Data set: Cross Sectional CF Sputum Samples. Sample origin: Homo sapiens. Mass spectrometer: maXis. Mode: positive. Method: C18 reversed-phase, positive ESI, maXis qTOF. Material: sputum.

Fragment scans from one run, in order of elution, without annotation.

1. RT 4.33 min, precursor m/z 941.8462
- MAJOR: 96.889 128.077 134.970 183.091 204.068 229.158 244.111 255.110 255.132 271.202 304.007 319.166 327.117 334.162 349.180 368.165 369.689 379.194 401.194 414.155 444.282 472.165 498.084 575.527 704.322 727.410 741.834 888.571 896.568 910.509 919.318
- DOMINANT: 131.049 203.043 409.882 450.240 451.713

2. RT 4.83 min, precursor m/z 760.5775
- MINOR: 86.062 132.881 134.975 137.053 148.992 154.923 186.057 211.149 220.038 251.157 276.115 337.084 337.277 387.157 396.293 415.877 449.713 465.777 504.266 521.032 529.136 575.494 577.529 579.857 668.822 670.077 673.199 679.989 681.047 695.336 698.558 713.283 756.536 758.569
- MAJOR: 760.575
- DOMINANT: 184.050

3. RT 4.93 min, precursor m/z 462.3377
- TRACE: 95.054 96.993 106.004 107.049 111.082 123.917 125.995 135.086 147.091 172.935 176.045 185.031 211.182 214.983 221.066 253.254 257.147 265.253 291.996 318.276 337.314 378.282 397.322 417.326
- MINOR: 83.012 84.991 96.044 110.139 112.048 252.252 264.253 266.270 283.267 294.260 396.305
- DOMINANT: 282.265

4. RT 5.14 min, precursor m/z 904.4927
- MINOR: 48.992 104.071 119.041 120.051 147.093 167.014 169.200 184.046 187.119 188.053 216.844 295.088 339.171 406.897 437.186 487.157 488.160 489.134 490.357 491.285 492.305 493.308 494.313 495.346 548.274 598.350 619.309 628.532 629.539 636.539 696.105 697.407 796.511
- MAJOR: 431.211 627.534
- DOMINANT: 490.286

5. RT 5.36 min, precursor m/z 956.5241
- TRACE: 184.047 338.262 460.274 643.294
- MINOR: 478.285 479.292 482.317 483.240 484.236 544.325
- MAJOR: 543.320
- DOMINANT: 542.317

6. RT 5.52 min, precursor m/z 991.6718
- MINOR: 86.060 98.949 136.046 154.990 184.073 211.126 239.222 281.126 313.272 316.812 339.278 393.235 438.188 442.257 454.282 455.292 456.288 459.242 466.283 478.265 497.406 498.328 511.358 519.322 521.259 546.271 568.337 625.871 697.612 985.566
- MAJOR: 184.049 476.266 497.335 518.310 991.665
- DOMINANT: 496.334

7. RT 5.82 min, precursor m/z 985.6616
- MINOR: 104.068 129.072 133.069 168.039 184.050 189.060 217.122 366.135 424.205 435.203 464.309 465.350 492.333 506.358 522.446 522.502 524.343 529.273 530.348 531.360 532.358 544.324 548.437 570.348 571.486 612.417 630.525 667.527 751.536 756.540 760.596 781.591
- MAJOR: 523.349 533.279 548.373
- DOMINANT: 522.352

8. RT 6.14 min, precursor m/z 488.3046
- TRACE: 107.057 124.966 132.071 167.058 176.200 201.097 205.947 280.127 338.121 366.291 373.256 448.319
- MINOR: 98.945 120.933 145.967 160.975 194.982 215.169 247.190 290.918 316.270 318.302 331.127 365.291 427.250 428.248 447.273 485.339 488.302
- MAJOR: 176.968 446.266
- DOMINANT: 445.260

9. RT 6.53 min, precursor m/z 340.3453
- MINOR: 88.038 105.038 138.037 186.160 253.307 254.127 255.104 255.142 284.277 294.269 296.140 299.996
- DOMINANT: 340.344

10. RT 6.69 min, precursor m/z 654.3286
- MINOR: 109.066 117.038 120.104 147.088 150.067 171.078 183.113 225.143 230.101 250.130 259.169 266.164 296.097 297.264 311.916 331.113 337.015 337.058 373.223 393.381 424.037 449.137 526.171 527.173 581.331 582.128 583.217 583.259 607.370 637.197 638.303
- MAJOR: 393.083 525.174 582.243
- DOMINANT: 581.237 637.301

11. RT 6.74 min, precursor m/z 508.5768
- TRACE: 84.989 95.050 103.074 152.073 154.988 157.027 171.037 172.058 180.956 220.761 228.163 242.149 242.266 263.214 264.956 296.135 301.289 339.241 343.152 383.290 394.874 465.366 483.106 484.343 490.408 492.541 505.893
- MINOR: 105.038 184.054 248.148 256.288 284.282 428.338 506.552 506.806
- DOMINANT: 508.575

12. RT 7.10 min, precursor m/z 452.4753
- TRACE: 88.034 109.068 146.053 154.977 172.143 208.164 242.263 283.805 298.300 301.061 311.073 331.297 376.150 391.361 401.740 436.473 449.350
- MINOR: 74.019 85.064 102.062 164.001 187.012 200.177 212.101 226.197 228.213 229.212 256.249 256.283 269.280 279.119 294.297 306.316 310.331 326.290
- DOMINANT: 452.474

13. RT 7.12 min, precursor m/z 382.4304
- TRACE: 149.055 214.228 336.139 336.182
- MINOR: 77.010 86.063 121.070 124.056 130.140 163.086 164.794 176.023 213.092 244.263 260.803 270.304 271.303 282.254 287.097 293.155 295.136 298.208 300.133 315.203 330.123 364.376
- DOMINANT: 382.431

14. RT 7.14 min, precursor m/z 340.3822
- MINOR: 95.048 104.999 116.074 176.036 180.229 184.052 254.127 264.253 283.250 296.131 296.281 296.314 297.120 298.129 310.327 320.232 338.328
- DOMINANT: 340.380

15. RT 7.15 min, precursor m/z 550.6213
- TRACE: 130.020 191.006 217.201 242.260 295.252 313.364 337.251 427.963 479.363 494.541 494.713 506.558 519.318 535.570 535.833 548.418 548.610 548.697
- MINOR: 125.062 137.097 216.914 268.286 271.302 282.264 282.294 298.333 299.293 309.267 324.125 411.691 465.253 470.021 487.326 494.572 534.552
- DOMINANT: 550.623

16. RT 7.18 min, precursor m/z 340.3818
- MINOR: 95.054 121.076 177.006 197.060 215.058 238.122 248.263 259.114 299.300 322.327 334.947 338.324 338.676
- DOMINANT: 340.381

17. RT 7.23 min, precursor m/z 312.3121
- MINOR: 83.046 88.037 98.065 109.064 123.046 148.059 173.055 175.046 188.058 191.091 214.074 240.090 242.149 253.092 253.136 255.108 256.105 256.243 257.245 268.260 272.132 296.169 298.081
- DOMINANT: 312.313

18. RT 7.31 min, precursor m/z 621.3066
- MINOR: 103.006 121.069 146.988 184.048 215.124 237.223 241.044 252.245 257.044 264.252 279.163 282.268 321.017 334.264 335.168 336.163 397.051 433.146 453.112 454.129 511.183 565.243 584.560 602.592 618.474 618.675 619.406 621.314
- MAJOR: 224.220 254.231 271.188 510.181
- DOMINANT: 223.032 236.217 279.096 509.181

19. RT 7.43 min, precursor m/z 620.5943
- MINOR: 95.050 123.084 124.968 131.067 134.073 135.086 177.093 178.068 185.128 201.162 218.122 224.217 236.004 236.068 237.261 238.736 254.229 265.256 266.258 283.260 307.149 314.255 339.281 347.363 393.960 442.186 470.353 541.005 586.578 602.576 603.579 605.457 617.288
- MAJOR: 237.224 264.252
- DOMINANT: 236.219

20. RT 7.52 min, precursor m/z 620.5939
- MINOR: 93.035 104.078 107.039 109.068 121.067 127.103 149.070 171.089 171.117 175.130 177.085 180.109 184.053 215.120 224.217 237.220 252.256 253.256 254.228 254.258 255.221 264.250 265.082 265.258 282.271 283.267 321.301 378.966 493.296 494.577 516.369 539.999 602.587 617.416 618.550
- DOMINANT: 236.218

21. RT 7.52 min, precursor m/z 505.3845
- MINOR: 124.050 210.165 254.229 283.163 315.681 386.351 399.982 444.442 469.346 476.413 492.978 502.327 503.358 503.508
- MAJOR: 89.022 97.067 102.035 127.116 144.049 154.985 175.070 177.090 202.249 203.095 242.267 262.164 269.225 323.231 368.391 369.273 377.203 481.259 501.685 502.476
- DOMINANT: 133.057

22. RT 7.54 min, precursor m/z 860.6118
- MINOR: 46.006 82.000 86.060 111.033 117.042 133.062 141.916 146.951 185.050 196.046 200.120 216.048 216.900 226.927 256.207 260.910 263.241 283.001 375.195 500.476 501.477 603.533 666.259 735.518 790.576 791.578 792.578 795.306 795.600 796.510 799.508 856.616
- MAJOR: 262.238 518.487 519.492
- DOMINANT: 184.050

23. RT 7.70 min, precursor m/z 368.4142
- TRACE: 118.846 138.090 199.142 231.750 232.011 248.739 309.270 312.313 313.142 324.340 356.008 356.128 364.004 366.082
- MINOR: 121.838 124.054 185.133 241.052 294.174 301.068
- DOMINANT: 368.415

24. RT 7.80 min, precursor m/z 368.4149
- MINOR: 106.039 109.070 112.963 136.019 165.090 192.932 222.015 225.173 227.167 236.206 239.071 241.123 280.207 280.813 328.143 334.195 337.295 363.174
- DOMINANT: 368.413

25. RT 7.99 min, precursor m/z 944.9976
- MAJOR: 84.976 120.052 161.887 168.039 296.158 314.258 337.087 655.751 691.634 700.781 714.929 734.936 748.742 763.529 797.213 833.643 942.304
- DOMINANT: 166.057 226.924 227.158 229.034 239.914 251.075 336.091 365.135 430.274 583.803 615.816 667.522 723.159 734.591 813.652 854.672 880.971 899.380 902.752
